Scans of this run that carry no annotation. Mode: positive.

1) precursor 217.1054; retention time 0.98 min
157.011 100
61.010 81
217.105 24
97.007 12
139.000 10
78.997 6

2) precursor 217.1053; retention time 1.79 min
217.107 100
55.055 17
155.071 17
83.049 16
111.044 10
168.917 6
65.099 6
90.027 5

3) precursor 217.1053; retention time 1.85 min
217.105 100
55.054 22
83.049 18
155.071 16
111.044 10
171.802 7
193.948 7

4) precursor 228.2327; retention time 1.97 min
228.234 100
57.070 32
116.108 18
72.045 12
102.092 10
60.045 8
130.123 8
71.086 7
121.038 5

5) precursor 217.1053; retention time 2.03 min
217.106 100
83.049 19
155.071 15
55.054 11
111.044 10
145.919 6
129.169 6

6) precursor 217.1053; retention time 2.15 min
217.105 100
83.049 13
55.054 11
155.070 6
111.044 6
80.111 4
214.210 4
73.930 4

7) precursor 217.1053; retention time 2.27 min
217.106 100
55.054 14
155.070 11
83.049 11
111.044 10
163.199 5

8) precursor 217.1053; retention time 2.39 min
217.105 100
55.054 17
83.049 15
155.070 11
133.101 7
111.044 6
107.024 6
110.887 6
95.085 5

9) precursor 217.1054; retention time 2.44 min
217.106 100
55.054 19
83.049 18
155.070 16
111.044 8
114.929 6

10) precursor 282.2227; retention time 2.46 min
282.225 100
134.097 91
211.138 11
57.070 5
210.129 4

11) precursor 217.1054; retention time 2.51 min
217.107 100
55.054 13
111.045 11
83.049 7
155.071 7
161.134 6
69.040 5

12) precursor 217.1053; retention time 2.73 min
217.105 100
55.054 12
83.049 12
155.070 12
111.045 7
160.059 6
125.997 6

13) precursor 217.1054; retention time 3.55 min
217.106 100
83.049 11
55.054 8
188.910 6
114.993 6
101.952 6
155.071 6
141.120 6
127.134 6
179.911 6
64.968 5

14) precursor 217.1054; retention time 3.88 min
217.105 100
55.054 13
83.049 12
155.070 9
161.098 6
150.034 6
56.005 5

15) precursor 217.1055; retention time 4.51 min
217.106 100
155.070 13
83.049 12
55.054 10
111.044 7
162.880 5
79.932 5

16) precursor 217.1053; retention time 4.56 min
217.105 100
55.054 19
155.070 18
83.049 12
111.044 11
58.981 6
104.034 6

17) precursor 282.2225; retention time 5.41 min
134.097 100
282.225 92
211.137 11
210.129 6
57.070 5

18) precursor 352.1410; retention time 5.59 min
231.101 100
352.142 64
263.091 21
259.744 5

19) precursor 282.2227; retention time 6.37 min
282.225 100
134.097 92
211.136 17
57.070 7
210.131 5

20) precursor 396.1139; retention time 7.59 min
197.071 100
187.076 41
273.104 37
141.070 26
305.094 13
396.113 11
289.100 10
291.114 8
169.066 7
122.023 7
78.109 6
332.152 5
181.807 5
169.016 5
168.997 5

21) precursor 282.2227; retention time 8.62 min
282.225 100
134.098 90
211.137 11
57.070 5
245.910 4
210.130 4
200.202 4

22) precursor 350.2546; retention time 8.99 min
171.121 100
133.105 87
115.094 84
143.089 57
105.073 45
91.021 20
109.032 19
135.084 18
87.063 15
107.052 8
156.121 7
121.068 6
218.158 6
144.120 5
75.026 4

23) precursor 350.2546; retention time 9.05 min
171.120 100
133.104 84
115.094 75
143.089 60
105.073 42
135.084 22
87.062 22
109.032 18
91.021 18
107.052 9
218.157 7
156.119 6
117.073 4
75.026 4

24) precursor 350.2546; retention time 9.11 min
133.104 100
171.120 76
143.089 48
105.073 39
135.084 19
109.031 17
115.094 15
156.120 11
107.052 6
91.021 6
218.159 5
75.026 4
87.062 4

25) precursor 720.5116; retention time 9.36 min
89.061 100
133.088 39
87.046 12
177.115 10
117.093 9
720.521 7
201.188 7
654.024 4
221.142 4

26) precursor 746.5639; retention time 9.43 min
89.061 100
133.088 64
547.343 31
177.115 13
87.045 9
140.147 5
547.773 5

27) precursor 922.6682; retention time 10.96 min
355.070 100
133.086 73
359.028 68
299.062 59
285.010 37
371.102 28
429.089 28
725.441 19
177.112 18
134.089 16
223.063 14
167.055 12
356.070 11
268.979 11
724.441 9
445.121 9
225.043 7
239.095 7
149.045 6
175.097 6
297.085 6
373.082 6
303.020 5
342.997 5
415.037 5
227.022 4
131.070 4
283.031 4
360.026 4
372.101 4

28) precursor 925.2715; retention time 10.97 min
355.070 100
356.070 67
359.028 54
285.010 43
299.062 40
360.029 30
429.089 29
430.090 26
371.102 26
281.051 22
133.085 21
300.062 21
372.103 20
286.010 20
149.044 19
341.018 18
223.064 15
225.043 12
268.978 11
342.018 10
445.121 10
167.055 8
282.053 8
446.123 8
221.084 6
224.065 6
239.095 6
269.979 5
415.037 5
177.113 5
134.089 5
297.084 5
373.083 5

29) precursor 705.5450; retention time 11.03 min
89.061 100
133.088 52
90.064 24
134.091 23
505.322 15
506.325 15
135.093 11
87.045 10
177.115 9
91.065 9
178.119 6
504.321 5

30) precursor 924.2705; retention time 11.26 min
355.070 100
359.029 47
299.062 35
429.089 34
285.010 32
371.102 27
341.019 16
281.052 16
223.064 14
149.045 12
268.979 11
445.121 9
225.043 8
221.085 5
167.055 4
415.036 4

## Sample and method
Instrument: Orbitrap ID-X
Preparation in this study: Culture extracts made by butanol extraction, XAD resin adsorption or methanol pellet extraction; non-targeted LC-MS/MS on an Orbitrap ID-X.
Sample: method: Orbitrap ID-X LC-MS/MS; run type: standard
Study: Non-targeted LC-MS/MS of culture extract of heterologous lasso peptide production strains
